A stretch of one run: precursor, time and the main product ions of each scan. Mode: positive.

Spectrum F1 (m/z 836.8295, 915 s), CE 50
mass_to_charge = { 110.072, 120.080, 488.102, 555.467 };
int = { 100, 27, 24, 22 };

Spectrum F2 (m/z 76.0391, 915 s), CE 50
mass_to_charge = { 40.170, 42.588, 44.970, 47.046, 47.465, 47.565, 49.677, 49.746, 50.510, 51.651, 51.673, 55.361, 58.263, 67.355, 67.746, 69.127, 70.807, 70.894, 71.397, 73.068, 73.966, 76.040 };
int = { 77, 75, 62, 71, 84, 71, 70, 67, 67, 73, 67, 81, 74, 67, 69, 72, 68, 68, 69, 68, 66, 100 };

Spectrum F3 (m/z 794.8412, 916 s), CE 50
mass_to_charge = { 84.081, 85.139, 95.656, 96.165, 97.785, 108.823, 110.072, 141.336, 173.199 };
int = { 65, 48, 59, 48, 50, 49, 100, 59, 51 };

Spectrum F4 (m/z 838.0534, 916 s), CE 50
mass_to_charge = { 408.001, 478.036, 807.703 };
int = { 88, 93, 100 };

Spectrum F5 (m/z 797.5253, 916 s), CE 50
mass_to_charge = { 400.162, 407.204, 412.220, 421.178, 423.195, 445.211, 467.187, 524.247, 538.230, 553.315, 554.312, 607.362, 636.846, 637.328, 654.361, 655.361, 693.890, 767.443, 768.447, 772.430, 772.934 };
int = { 32, 25, 43, 29, 30, 37, 59, 46, 48, 57, 25, 28, 29, 43, 80, 59, 38, 100, 54, 49, 31 };

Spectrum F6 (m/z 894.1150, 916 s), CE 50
mass_to_charge = { 518.487, 582.303 };
int = { 84, 100 };

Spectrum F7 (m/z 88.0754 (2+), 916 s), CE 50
mass_to_charge = { 43.018, 70.065, 73.781, 74.360, 80.100, 88.076 };
int = { 22, 53, 10, 10, 9, 100 };

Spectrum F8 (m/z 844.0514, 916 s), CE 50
mass_to_charge = { 654.362, 749.446, 767.442 };
int = { 54, 56, 100 };

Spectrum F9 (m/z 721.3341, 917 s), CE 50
mass_to_charge = { 721.296, 767.449 };
int = { 100, 38 };

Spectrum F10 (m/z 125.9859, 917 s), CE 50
mass_to_charge = { 84.960, 108.044 };
int = { 100, 91 };

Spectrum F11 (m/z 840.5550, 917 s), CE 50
mass_to_charge = { 400.157, 467.181, 490.234, 553.317, 654.358, 693.383, 767.440, 768.446, 838.894 };
int = { 32, 39, 27, 42, 100, 42, 48, 34, 74 };

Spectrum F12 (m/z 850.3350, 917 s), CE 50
mass_to_charge = { 767.447, 842.790 };
int = { 80, 100 };

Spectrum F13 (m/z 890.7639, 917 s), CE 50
mass_to_charge = { 400.162, 441.191, 445.208, 466.280, 467.188, 484.286, 524.250, 535.816, 538.225, 546.264, 553.308, 554.292, 621.348, 637.332, 654.354, 655.363, 736.403, 749.434, 767.438, 768.443, 772.420, 772.926, 795.401, 813.423, 820.475, 866.511, 867.501 };
int = { 18, 18, 19, 17, 29, 17, 24, 15, 21, 23, 40, 18, 19, 30, 94, 27, 16, 28, 100, 37, 25, 28, 16, 20, 30, 35, 28 };

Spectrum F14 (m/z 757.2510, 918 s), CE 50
mass_to_charge = { 423.201, 622.351, 654.364 };
int = { 91, 82, 100 };

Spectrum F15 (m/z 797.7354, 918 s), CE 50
mass_to_charge = { 409.107, 467.187, 504.283, 553.309, 572.346, 654.358, 655.367, 767.451, 793.434 };
int = { 35, 59, 39, 57, 37, 100, 60, 78, 47 };

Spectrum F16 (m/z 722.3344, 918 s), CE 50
mass_to_charge = { 84.081, 86.096, 99.856, 110.071, 120.081, 129.102, 259.838 };
int = { 39, 61, 35, 100, 46, 37, 36 };

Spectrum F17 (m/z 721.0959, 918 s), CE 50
mass_to_charge = { 1114.361, 1700.927 };
int = { 98, 100 };

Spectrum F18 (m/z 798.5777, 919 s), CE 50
mass_to_charge = { 586.672 };
int = { 100 };

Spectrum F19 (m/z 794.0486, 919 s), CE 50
mass_to_charge = { 84.080, 132.820, 201.613, 207.164, 224.933 };
int = { 100, 86, 82, 75, 69 };

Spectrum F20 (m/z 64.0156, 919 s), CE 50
mass_to_charge = { 57.416, 58.358, 60.298 };
int = { 89, 100, 95 };

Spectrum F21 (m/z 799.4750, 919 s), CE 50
mass_to_charge = { 535.166, 654.361, 655.361, 767.444 };
int = { 61, 97, 62, 100 };

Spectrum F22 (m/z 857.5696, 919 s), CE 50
mass_to_charge = { 643.395 };
int = { 100 };

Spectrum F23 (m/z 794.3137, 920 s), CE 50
mass_to_charge = { 84.081, 110.071, 114.994, 562.129 };
int = { 74, 100, 68, 61 };

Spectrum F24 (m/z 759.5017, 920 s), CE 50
mass_to_charge = { 654.361 };
int = { 100 };

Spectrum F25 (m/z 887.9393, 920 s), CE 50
mass_to_charge = { 110.071, 120.080, 129.102, 131.033, 174.962, 467.322 };
int = { 100, 37, 33, 18, 21, 21 };

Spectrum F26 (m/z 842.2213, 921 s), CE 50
mass_to_charge = { 636.854, 654.366, 781.464 };
int = { 60, 100, 51 };

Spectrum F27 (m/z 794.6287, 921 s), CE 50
mass_to_charge = { 84.080, 110.072, 356.866, 626.984 };
int = { 93, 100, 78, 67 };

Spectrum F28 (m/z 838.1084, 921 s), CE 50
mass_to_charge = { 110.071, 129.102, 394.346, 755.935 };
int = { 100, 70, 51, 54 };

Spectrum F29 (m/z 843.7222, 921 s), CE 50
mass_to_charge = { 467.189, 553.306, 654.358, 693.372, 767.452 };
int = { 61, 51, 100, 58, 95 };

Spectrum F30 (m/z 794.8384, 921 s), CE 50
mass_to_charge = { 84.080, 244.408, 578.193 };
int = { 95, 88, 100 };

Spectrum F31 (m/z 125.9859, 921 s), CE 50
mass_to_charge = { 84.960, 108.044, 114.976 };
int = { 99, 100, 45 };

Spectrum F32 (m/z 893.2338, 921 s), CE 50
mass_to_charge = { 654.354, 767.438, 768.467, 772.430, 891.070 };
int = { 85, 100, 61, 70, 66 };

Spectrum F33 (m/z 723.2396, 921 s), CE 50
mass_to_charge = { 609.332, 721.292 };
int = { 68, 100 };

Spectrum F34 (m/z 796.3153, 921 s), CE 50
mass_to_charge = { 424.259, 453.032, 654.357 };
int = { 71, 67, 100 };

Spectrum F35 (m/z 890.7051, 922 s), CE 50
mass_to_charge = { 400.161, 405.226, 441.193, 467.184, 497.219, 524.242, 538.222, 553.308, 554.284, 621.350, 637.333, 654.358, 655.360, 656.366, 726.381, 749.440, 760.161, 767.439, 768.445, 772.424, 772.932, 795.416, 813.420, 820.486, 866.508, 867.514 };
int = { 25, 19, 26, 27, 18, 26, 26, 37, 26, 22, 28, 89, 31, 24, 20, 22, 18, 100, 53, 37, 35, 20, 22, 38, 48, 26 };

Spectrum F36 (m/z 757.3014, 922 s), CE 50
mass_to_charge = { 497.214, 553.305, 566.292, 654.356, 692.266, 752.946 };
int = { 47, 37, 44, 100, 48, 72 };

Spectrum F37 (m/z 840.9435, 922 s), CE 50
mass_to_charge = { 400.163, 412.221, 467.188, 476.266, 524.249, 527.801, 538.227, 546.262, 553.310, 607.356, 636.850, 637.330, 654.354, 655.361, 701.393, 737.408, 749.435, 750.432, 767.439, 768.448, 772.428, 772.925, 773.430, 795.420, 813.419, 820.491, 821.471, 822.407 };
int = { 33, 25, 31, 27, 27, 22, 39, 32, 60, 24, 23, 25, 94, 32, 25, 26, 41, 24, 100, 50, 45, 32, 22, 23, 23, 35, 22, 23 };

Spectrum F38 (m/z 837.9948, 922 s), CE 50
mass_to_charge = { 401.205, 401.406, 433.454, 461.778, 494.624, 505.689, 517.762, 565.433, 599.821, 642.541, 698.725, 717.905, 729.271, 764.976, 778.415, 812.208 };
int = { 86, 84, 73, 76, 75, 70, 69, 77, 69, 82, 75, 80, 68, 81, 100, 70 };

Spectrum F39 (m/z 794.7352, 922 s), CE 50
mass_to_charge = { 84.081, 95.848, 228.426, 259.732, 288.612, 332.392 };
int = { 83, 67, 100, 68, 73, 70 };

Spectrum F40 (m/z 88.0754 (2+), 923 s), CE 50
mass_to_charge = { 43.018, 47.085, 49.631, 65.123, 70.065, 88.076, 107.816, 141.402, 158.533 };
int = { 14, 9, 9, 10, 46, 100, 10, 9, 9 };

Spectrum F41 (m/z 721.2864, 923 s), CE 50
mass_to_charge = { 654.369 };
int = { 100 };

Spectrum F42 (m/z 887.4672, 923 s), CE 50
mass_to_charge = { 110.072, 120.081, 129.103, 585.076, 714.355 };
int = { 100, 36, 38, 20, 22 };

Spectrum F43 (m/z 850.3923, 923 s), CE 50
mass_to_charge = { 431.668 };
int = { 100 };

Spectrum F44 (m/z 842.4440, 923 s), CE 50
mass_to_charge = { 625.824, 767.441, 820.161, 838.554 };
int = { 74, 76, 73, 100 };

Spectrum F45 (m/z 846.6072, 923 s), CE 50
mass_to_charge = { 654.363 };
int = { 100 };

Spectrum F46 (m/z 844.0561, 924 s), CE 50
mass_to_charge = { 524.252, 553.308, 652.356, 654.359, 692.371, 779.400, 824.939 };
int = { 67, 59, 64, 100, 64, 72, 62 };

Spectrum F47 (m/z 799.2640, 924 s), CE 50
mass_to_charge = { 467.190, 654.355, 665.380, 751.917, 767.445, 799.270 };
int = { 61, 100, 50, 50, 62, 56 };

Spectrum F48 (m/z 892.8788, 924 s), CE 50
mass_to_charge = { 654.357, 749.434, 767.433, 772.426, 829.727, 855.461 };
int = { 100, 92, 68, 68, 75, 65 };

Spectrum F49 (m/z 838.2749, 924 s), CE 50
mass_to_charge = { 87.750, 93.694, 94.098, 110.071, 120.081, 252.521 };
int = { 34, 34, 37, 100, 52, 36 };

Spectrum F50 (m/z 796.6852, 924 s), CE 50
mass_to_charge = { 467.188, 527.807, 538.229, 542.299, 553.308, 566.278, 593.349, 654.356, 693.402, 695.376, 696.367, 704.887, 767.445, 768.451, 775.109, 792.423 };
int = { 37, 20, 22, 27, 32, 23, 27, 82, 24, 25, 26, 27, 100, 30, 25, 56 };

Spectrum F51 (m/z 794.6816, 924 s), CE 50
mass_to_charge = { 84.081, 86.096, 110.071, 137.821, 553.810, 607.403, 609.925 };
int = { 39, 38, 100, 36, 40, 35, 35 };

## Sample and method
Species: Homo sapiens (uninfected)
MS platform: Thermo Orbitrap Exploris 240
Sample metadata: treatment: vehicle (DMSO); time: 12 h; health: uninfected; material: red blood cells; chromatography: HILIC; Atlantis Premier BEH Z-HILIC (100 x 2.1mm, 1.7um)
Title: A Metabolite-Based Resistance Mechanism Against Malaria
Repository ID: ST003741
